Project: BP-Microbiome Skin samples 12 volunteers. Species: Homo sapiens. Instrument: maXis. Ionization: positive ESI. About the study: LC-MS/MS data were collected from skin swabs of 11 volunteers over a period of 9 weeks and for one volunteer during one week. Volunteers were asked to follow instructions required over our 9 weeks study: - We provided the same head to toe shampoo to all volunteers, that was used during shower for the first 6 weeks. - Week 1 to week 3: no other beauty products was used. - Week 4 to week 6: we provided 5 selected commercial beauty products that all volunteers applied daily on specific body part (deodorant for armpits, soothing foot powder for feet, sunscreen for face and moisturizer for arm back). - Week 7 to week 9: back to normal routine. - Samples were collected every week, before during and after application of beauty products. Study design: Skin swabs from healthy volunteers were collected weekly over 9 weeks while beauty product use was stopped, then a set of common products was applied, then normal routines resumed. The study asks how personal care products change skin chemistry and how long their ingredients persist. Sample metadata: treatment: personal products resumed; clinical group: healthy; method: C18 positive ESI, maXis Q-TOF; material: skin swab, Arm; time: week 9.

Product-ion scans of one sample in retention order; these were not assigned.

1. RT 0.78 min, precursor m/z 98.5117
87.003=999
88.004=589
88.022=589
93.909=350
96.011=452

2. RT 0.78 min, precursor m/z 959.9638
210.048=238
225.091=295
350.124=193
521.649=267
539.087=204
593.173=409
680.118=165
714.064=170
716.972=176
792.764=187
811.190=335
833.312=199
862.748=193
893.545=233
914.224=414
953.404=182
956.218=204
959.960=999

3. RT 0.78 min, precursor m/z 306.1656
102.053=478
129.063=233
130.053=237
132.102=692
133.104=183
147.078=591
172.099=218
173.129=190
175.072=999
198.897=198
219.132=467
226.896=229
229.118=206
243.134=179
269.111=260
284.047=249
289.155=202
306.161=707

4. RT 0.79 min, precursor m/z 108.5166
87.003=663
87.178=236
90.946=345
95.006=436
97.514=817
98.512=999
106.517=527

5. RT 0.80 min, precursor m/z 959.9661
269.114=242
275.957=292
417.087=267
658.095=230
672.590=279
697.344=329
757.696=199
763.359=348
774.577=273
783.833=329
810.306=217
837.714=366
839.544=279
840.823=217
898.859=211
906.947=254
946.591=223
959.962=999

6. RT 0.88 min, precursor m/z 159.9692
89.939=218
97.966=206
113.961=222
114.969=174
115.055=194
129.071=230
140.874=111
141.053=262
141.088=226
141.963=254
142.080=242
143.065=214
143.096=163
148.977=123
154.966=159
159.968=999

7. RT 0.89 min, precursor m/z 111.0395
79.025=524
88.024=510
89.969=262
96.008=390
99.012=999
104.923=42
109.037=361
111.039=369

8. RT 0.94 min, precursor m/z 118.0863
101.024=84
118.086=999

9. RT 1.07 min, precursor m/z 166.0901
120.086=482
120.981=312
124.085=508
130.970=419
131.045=571
131.070=455
144.003=437
166.089=999

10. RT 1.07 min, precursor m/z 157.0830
84.959=219
102.969=180
117.956=187
120.047=142
126.044=316
132.153=21
138.988=191
139.070=153
140.099=59
141.110=253
147.824=21
157.083=999

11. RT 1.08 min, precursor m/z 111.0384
79.020=388
87.003=303
88.022=365
96.009=457
97.028=325
99.013=999

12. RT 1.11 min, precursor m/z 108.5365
87.003=285
97.515=270
98.513=999
99.228=122

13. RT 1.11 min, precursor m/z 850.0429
187.002=283
247.930=483
271.972=308
350.284=325
431.942=283
512.081=441
517.928=308
540.163=383
563.246=300
662.529=425
675.971=325
695.010=300
717.111=375
744.734=475
745.841=400
808.007=999
809.000=541
850.045=633

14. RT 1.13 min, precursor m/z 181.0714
89.939=374
97.968=398
105.068=362
113.963=251
121.969=319
122.032=300
123.078=251
125.960=355
128.969=251
141.960=827
144.006=362
148.977=288
157.973=251
159.970=999
162.953=319
163.110=337
177.982=349
181.069=741

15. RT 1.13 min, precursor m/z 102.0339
79.016=550
88.023=550
95.078=139
97.025=999

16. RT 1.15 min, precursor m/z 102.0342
88.024=999
97.030=638
97.941=369
100.039=588

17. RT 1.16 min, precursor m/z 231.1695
86.099=567
97.069=740
101.062=999
110.067=555
118.094=666
134.875=382
189.791=74
189.991=444
190.035=765
190.120=530
213.142=740
213.929=666
215.064=481
217.136=727
223.019=493
231.167=703

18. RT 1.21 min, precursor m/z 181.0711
95.970=130
97.976=135
113.963=159
138.066=154
139.981=133
141.961=303
142.056=128
147.063=173
158.978=181
159.969=287
162.996=159
165.112=162
175.980=88
177.980=109
178.883=56
181.074=999

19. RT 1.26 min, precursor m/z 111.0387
79.015=515
88.022=609
96.009=812
99.012=874
105.011=999
109.019=999

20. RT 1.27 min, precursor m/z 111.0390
79.025=655
87.003=999
96.011=580
97.024=698
99.012=591
99.089=97
108.012=687

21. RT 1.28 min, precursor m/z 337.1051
128.072=459
165.089=540
169.157=405
201.093=324
205.101=459
222.148=171
235.044=378
248.999=369
291.052=486
295.986=450
319.305=621
320.276=387
337.109=999

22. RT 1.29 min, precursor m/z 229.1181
83.020=583
84.040=601
157.086=500
169.046=398
169.082=398
183.111=999
183.151=583
183.962=120
184.115=509
195.063=472
202.807=55
214.132=527
222.118=370

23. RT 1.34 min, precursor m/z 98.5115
79.014=969
80.992=805
97.010=999

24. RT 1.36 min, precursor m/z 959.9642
249.156=224
294.862=234
381.026=210
390.875=210
429.924=185
461.847=132
469.927=219
488.930=190
509.224=122
626.916=224
638.949=224
682.977=297
718.005=234
880.083=171
880.602=161
902.009=175
957.989=258
959.965=999

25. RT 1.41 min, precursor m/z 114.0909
97.065=142
114.091=999

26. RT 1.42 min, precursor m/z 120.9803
97.030=733
99.940=316
105.074=816
111.039=999

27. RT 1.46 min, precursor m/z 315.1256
86.097=388
149.058=999
150.063=255
160.987=375
174.131=350
208.084=299
219.112=375
247.002=325
250.818=121
284.995=210
286.969=255
299.079=235
299.275=299

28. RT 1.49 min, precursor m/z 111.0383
87.004=914
90.007=732
92.026=802
97.028=717
99.018=999

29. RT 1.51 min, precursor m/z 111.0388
77.996=422
87.003=999
88.024=549
92.986=535
96.011=457
98.862=155
99.011=619

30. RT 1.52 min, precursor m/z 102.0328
88.022=999
88.082=219
97.030=528

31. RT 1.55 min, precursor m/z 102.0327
79.017=999
88.022=749
88.091=558
91.024=911
97.028=970
98.006=264

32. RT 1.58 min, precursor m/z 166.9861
79.071=88
84.959=676
87.042=749
113.089=808
139.981=999
149.023=632
151.100=617
152.101=779
166.984=661

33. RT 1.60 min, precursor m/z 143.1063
84.964=350
106.961=293
116.967=287
125.095=999
126.008=75
126.091=200
143.105=912

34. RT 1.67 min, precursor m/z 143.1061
83.021=565
85.063=348
90.888=625
91.053=408
98.108=504
123.047=556
124.951=382
125.062=669
125.092=669
125.988=434
143.104=999

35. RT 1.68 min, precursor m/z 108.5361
78.967=181
87.004=217
88.452=163
90.528=297
97.514=489
98.512=999
99.614=47

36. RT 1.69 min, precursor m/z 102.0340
88.002=796
88.022=999

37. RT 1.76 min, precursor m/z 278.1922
91.051=357
147.945=49
149.018=325
156.049=520
156.106=333
165.127=341
171.013=390
179.101=560
188.905=49
191.119=341
218.169=252
223.171=97
231.074=422
233.045=292
233.130=414
258.249=487
259.263=366
278.195=999

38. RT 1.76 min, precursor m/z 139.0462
84.078=321
84.957=999
102.969=559
115.967=293
121.040=367
139.046=550

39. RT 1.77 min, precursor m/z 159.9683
97.059=220
97.988=327
98.057=260
113.964=282
117.954=356
131.972=237
141.960=265
144.089=356
159.969=999

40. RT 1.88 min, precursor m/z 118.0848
98.953=128
118.086=999

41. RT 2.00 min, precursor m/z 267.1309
115.078=277
132.165=31
155.159=266
157.106=184
178.136=246
185.202=246
207.108=307
224.125=174
231.089=282
254.123=246
257.113=97
265.160=374
267.133=999

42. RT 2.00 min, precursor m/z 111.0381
87.005=559
88.027=559
91.026=660
96.009=525
99.012=999
99.920=279
105.011=584
111.041=381

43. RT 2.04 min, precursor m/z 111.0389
87.002=999
97.028=708
99.015=873
99.081=139

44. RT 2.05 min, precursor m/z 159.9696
97.971=421
107.952=204
113.964=335
118.062=145
125.990=263
133.062=315
136.952=223
137.987=223
141.129=467
142.047=427
143.994=296
144.068=348
148.984=473
159.970=999

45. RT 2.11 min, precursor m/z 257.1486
83.084=225
84.063=336
111.080=999
127.115=246
129.064=233
130.046=901
135.081=282
147.074=487
167.072=311
167.188=303
169.991=229
174.061=225
197.132=291
219.218=307
239.145=225
241.040=266
250.101=266
257.146=553

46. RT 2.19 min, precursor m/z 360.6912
114.106=633
129.101=803
159.113=508
163.074=874
167.074=749
181.049=999
202.123=589
205.090=508
210.070=562
210.119=642
227.198=571
228.135=794
253.101=705
312.887=562
317.142=553
341.220=642
349.024=678
356.217=758

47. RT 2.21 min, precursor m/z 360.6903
105.029=635
121.094=364
123.040=352
129.109=396
130.107=396
162.073=352
163.077=999
167.070=358
176.089=377
181.049=402
182.128=459
199.073=390
204.083=358
215.061=591
228.128=364
275.089=396
289.152=358
346.177=390

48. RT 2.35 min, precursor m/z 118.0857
76.892=513
82.462=287
118.089=999

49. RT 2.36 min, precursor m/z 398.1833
116.077=364
137.024=354
138.055=354
167.071=999
184.079=354
192.074=265
207.062=364
209.078=265
245.156=281
288.196=250
289.108=276
295.071=260
295.094=286
296.031=338
314.121=291
363.130=281
379.174=245
395.966=448

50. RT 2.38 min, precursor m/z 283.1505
121.083=439
125.091=512
147.080=349
165.058=552
165.153=390
176.078=439
201.126=366
224.090=341
240.127=422
243.028=357
243.134=414
249.031=552
260.154=333
264.113=341
267.090=414
267.185=455
281.139=406
283.148=999

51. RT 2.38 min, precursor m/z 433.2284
130.059=415
133.065=697
157.051=328
175.075=927
176.057=287
185.053=584
203.063=569
211.118=323
231.171=379
232.177=307
257.140=481
284.126=825
302.130=999
310.129=282
372.215=292
387.069=318
415.254=287
433.227=748

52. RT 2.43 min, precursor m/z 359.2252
86.093=551
105.033=407
143.115=393
163.074=999
164.112=386
177.098=393
181.118=427
183.119=358
216.750=565
230.099=386
279.017=365
308.148=407
331.244=420
337.080=427
340.230=475
341.177=427
342.202=358
357.248=413

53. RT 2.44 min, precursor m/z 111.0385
87.001=412
88.022=983
96.005=824
99.010=999

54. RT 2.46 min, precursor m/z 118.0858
106.959=107
118.085=999

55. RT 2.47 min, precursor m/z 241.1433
76.035=428
86.093=629
132.103=999
137.066=318
151.097=285
163.072=363
169.085=234
181.083=370
194.087=357
197.131=500
207.110=318
207.139=370
223.088=402
223.147=292
225.072=279
225.121=337
226.115=260
241.141=383

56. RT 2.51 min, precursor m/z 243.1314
86.097=642
119.081=509
120.077=437
121.066=393
123.089=393
127.082=428
132.100=999
137.094=517
171.060=464
179.106=464
181.094=411
189.121=411
189.802=687
193.050=544
203.034=509
209.121=526
221.147=437
225.076=500

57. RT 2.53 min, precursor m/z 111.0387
88.024=918
96.009=580
97.010=999
97.028=959
99.012=810

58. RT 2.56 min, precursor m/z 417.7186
86.096=906
102.058=779
116.053=999
129.104=767
134.044=918
253.090=987
272.094=720
280.122=779
283.123=743
315.661=859
324.162=779
342.099=743
385.721=767
397.724=779
397.891=743
407.898=848
410.778=813
413.974=813

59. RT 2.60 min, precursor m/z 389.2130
84.045=683
102.055=973
110.069=815
126.062=561
129.098=771
130.105=579
140.068=876
141.113=631
154.048=955
190.087=710
253.092=999
254.094=587
308.811=675
360.206=719
372.960=701
380.208=587
384.461=683
387.225=639

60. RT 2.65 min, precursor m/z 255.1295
86.968=286
97.101=315
99.046=238
128.106=262
129.083=267
163.077=276
165.086=204
167.139=291
191.177=257
195.097=999
196.099=141
204.038=281
218.107=136
231.027=223
233.173=199
236.163=369
237.093=141
239.154=291

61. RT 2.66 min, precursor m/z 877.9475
225.237=443
266.155=311
316.141=437
325.111=299
327.150=383
363.185=311
365.218=497
387.988=305
397.221=353
433.216=347
601.218=401
611.261=305
781.937=335
794.130=317
800.119=317
814.874=305
875.513=299
877.954=999

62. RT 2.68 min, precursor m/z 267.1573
85.065=518
111.082=545
115.074=463
120.079=608
139.075=509
163.077=608
169.090=608
175.132=472
209.149=618
213.114=708
214.112=472
231.125=536
231.155=527
232.125=518
233.076=527
249.109=527
252.196=590
267.156=999

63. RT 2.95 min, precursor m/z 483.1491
86.097=120
137.058=104
151.040=200
169.054=100
171.039=100
181.050=999
181.085=118
182.052=128
184.191=139
199.061=180
207.065=151
225.780=131
279.123=113
283.082=139
325.092=108
343.102=166
433.162=106
472.252=113

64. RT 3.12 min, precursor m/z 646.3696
129.102=375
139.086=226
159.076=197
167.087=320
171.117=242
201.121=213
210.131=200
227.066=204
241.126=204
280.205=220
286.037=207
415.086=320
475.784=223
486.659=255
537.357=200
583.543=210
639.245=262
646.363=999

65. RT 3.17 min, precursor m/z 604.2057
141.113=483
163.113=340
173.060=324
179.048=384
185.037=477
197.076=593
235.098=362
263.160=373
265.105=390
299.049=362
305.135=351
341.162=346
441.140=329
446.772=390
517.300=373
560.062=329
601.725=390
604.210=999

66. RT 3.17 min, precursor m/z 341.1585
89.057=272
143.091=235
149.096=281
161.123=249
187.038=253
193.128=354
199.093=244
202.097=309
203.142=276
255.122=276
263.099=341
289.176=304
297.055=230
300.188=230
309.117=262
315.703=322
339.204=244
341.157=999

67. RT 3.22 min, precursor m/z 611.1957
129.057=236
141.134=215
153.071=225
206.056=229
219.027=229
233.077=362
301.104=229
303.087=999
304.090=204
309.136=200
315.082=222
346.100=229
366.138=281
398.236=208
413.125=387
421.169=285
431.148=359
439.174=215

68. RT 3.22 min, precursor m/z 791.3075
151.039=236
161.055=189
223.037=157
229.153=185
251.093=160
269.336=179
271.111=214
291.099=154
293.165=182
369.054=166
385.219=170
387.108=170
409.116=176
497.167=160
577.680=185
603.199=999
604.206=236
626.329=185

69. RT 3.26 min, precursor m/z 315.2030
111.046=309
111.081=419
115.081=380
117.978=406
120.086=406
149.060=374
176.118=400
177.071=374
181.122=335
219.148=367
220.134=387
237.164=406
238.110=458
252.048=438
255.173=999
256.193=470
271.700=329
281.089=316

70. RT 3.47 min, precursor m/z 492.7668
86.095=359
125.093=511
132.102=999
151.039=423
213.115=476
237.090=359
297.151=670
313.091=376
324.212=388
371.239=382
372.192=376
382.712=417
385.147=429
426.288=370
446.242=435
474.276=364
474.449=376
478.212=540

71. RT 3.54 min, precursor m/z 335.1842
81.070=286
101.060=206
125.135=253
133.090=295
137.022=300
149.059=225
151.105=249
181.045=417
220.887=258
259.122=239
288.091=300
301.180=267
307.084=253
319.273=235
319.300=188
333.153=253
333.186=235
335.181=999

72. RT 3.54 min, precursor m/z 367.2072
105.068=727
161.133=572
183.131=543
184.105=572
188.113=495
212.156=475
223.123=582
251.121=747
261.139=572
307.170=689
324.173=630
331.197=621
348.148=718
349.247=485
351.227=689
365.138=834
365.187=524
367.202=999

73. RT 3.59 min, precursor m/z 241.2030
81.069=315
89.907=360
107.047=235
120.110=244
123.080=235
141.148=209
149.095=146
197.850=115
199.913=115
215.986=209
219.106=182
225.111=155
229.120=262
241.202=999

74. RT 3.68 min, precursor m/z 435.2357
107.047=765
131.050=579
137.059=321
161.093=339
171.087=356
189.125=391
197.102=479
205.084=415
210.151=350
213.136=321
225.109=345
227.109=380
307.167=999
308.179=339
333.175=491
362.170=345
401.207=380
435.231=415
